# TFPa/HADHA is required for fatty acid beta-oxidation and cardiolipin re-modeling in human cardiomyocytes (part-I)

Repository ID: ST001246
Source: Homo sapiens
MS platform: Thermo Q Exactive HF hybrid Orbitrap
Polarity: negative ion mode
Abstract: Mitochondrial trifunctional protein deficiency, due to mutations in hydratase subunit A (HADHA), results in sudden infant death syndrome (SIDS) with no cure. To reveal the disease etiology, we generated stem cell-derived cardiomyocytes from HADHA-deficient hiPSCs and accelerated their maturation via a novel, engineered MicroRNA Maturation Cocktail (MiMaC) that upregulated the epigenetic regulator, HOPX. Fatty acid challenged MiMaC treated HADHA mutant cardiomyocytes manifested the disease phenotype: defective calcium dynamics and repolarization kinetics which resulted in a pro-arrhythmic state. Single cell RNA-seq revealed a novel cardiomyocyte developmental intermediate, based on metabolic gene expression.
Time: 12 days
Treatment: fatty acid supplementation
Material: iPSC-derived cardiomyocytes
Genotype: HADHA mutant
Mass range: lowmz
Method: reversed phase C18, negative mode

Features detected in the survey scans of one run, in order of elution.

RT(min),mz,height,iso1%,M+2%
6.76,303.2331,4.1e5,18,-
6.76,285.2225,3.7e5,-,-
6.76,854.5916,2.8e5,42,-
6.76,298.1300,2.8e5,-,-
6.76,325.1844,2.7e5,-,-
6.76,859.6922,2.7e5,54,-
6.76,175.8881,2.7e5,-,-
6.76,577.4150,2.6e5,-,-
6.76,160.9730,2.2e5,-,-
6.76,163.3842,2.0e5,-,-
6.76,383.1746,2.0e5,-,-
6.76,451.3127,1.7e5,-,-
6.76,304.2464,1.7e5,-,-
6.76,172.3844,1.3e5,-,-
6.77,115.9195,1.1e6,-,-
6.77,116.9273,8.8e5,-,-
6.77,134.8935,8.7e5,-,-
6.77,729.5682,8.1e5,47,20
6.77,873.7093,5.9e5,54,-
6.77,847.6478,4.1e5,16,-
6.77,136.8906,2.7e5,-,-
6.77,656.5117,2.4e5,-,-
6.77,527.4476,2.4e5,50,-
6.77,282.2522,2.2e5,31,-
6.77,359.1537,2.2e5,-,-
6.77,116.9196,2.1e5,-,-
6.77,434.3386,2.0e5,-,-
6.77,619.4623,1.9e5,-,-
6.77,613.5531,1.8e5,-,-
6.77,742.5760,1.7e5,30,-
6.77,777.5944,1.7e5,-,-
6.77,900.6717,1.4e5,-,-
6.78,871.6613,1.3e6,49,13
6.78,798.6032,1.0e6,49,-
6.78,848.5796,3.5e5,71,-
6.78,507.3749,3.2e5,-,-
6.78,838.5538,2.6e5,25,-
6.78,968.6523,2.6e5,66,-
6.78,473.2828,1.6e5,-,-
6.78,586.5343,1.5e5,-,-
6.79,596.5631,1.4e6,46,9
6.79,142.0192,3.5e5,-,-
6.80,211.2296,2.3e5,-,-
6.80,212.9251,1.9e5,-,-
6.80,195.1482,1.9e5,-,-
6.80,345.1376,2.0e5,-,-
6.81,847.6919,1.9e5,-,-
6.81,856.6807,1.5e5,-,-
6.83,212.0558,2.2e5,-,-
6.84,854.6739,9.7e5,45,-
6.84,828.6588,6.2e5,52,-
6.84,667.5434,4.6e5,-,-
6.84,808.6682,3.1e5,67,-
6.84,118.0035,1.8e5,-,-
6.84,255.0726,1.7e5,-,-
6.84,473.2827,1.5e5,-,-
6.84,211.2265,1.4e5,-,-
6.84,842.6740,1.3e6,52,11
6.84,678.6054,1.2e6,-,-
6.84,664.5894,1.1e6,54,11
6.84,752.5515,1.0e6,60,19
6.84,818.6300,9.9e5,74,46
6.84,862.5959,6.0e5,54,9
6.84,592.5675,5.9e5,39,-
6.84,806.6075,5.3e5,52,-
6.84,822.6026,3.4e5,42,-
6.84,942.6356,2.1e5,58,-
6.84,778.5672,1.9e5,73,-
6.84,657.5064,1.5e5,-,-
6.84,215.9002,1.4e5,-,-
6.85,782.6516,1.7e5,56,-
6.85,379.2684,1.7e5,-,-
6.87,212.0203,6.0e5,-,-
6.87,208.3500,1.4e5,-,-
6.88,134.0349,2.4e5,-,-
6.88,612.5498,3.9e5,45,-
6.88,824.6184,2.6e5,-,-
6.88,119.0239,2.4e5,-,-
6.89,144.0557,3.3e5,-,-
6.89,158.9382,1.5e5,-,-
6.91,127.0001,1.3e6,-,-
6.91,859.6932,6.0e5,53,16
6.91,845.6806,2.6e5,64,-
6.91,211.2293,1.9e5,-,-
6.91,212.9249,1.9e5,-,-
6.91,804.5830,9.6e5,58,18
6.91,783.6117,7.5e5,33,6
6.91,679.6070,6.0e5,-,-
6.91,644.5992,4.0e5,39,-
6.91,139.0059,3.5e5,-,-
6.91,692.5565,1.6e5,-,-
6.91,840.5749,1.5e5,-,-
6.91,121.0283,1.4e5,-,-
6.92,107.0239,2.0e5,-,-
6.93,212.1283,7.0e5,-,-
6.95,678.6052,1.1e6,-,-
6.95,654.5616,9.5e5,-,-
6.95,141.0001,5.9e5,-,-
6.95,778.5669,2.9e5,58,-
6.95,276.9916,1.5e5,-,-
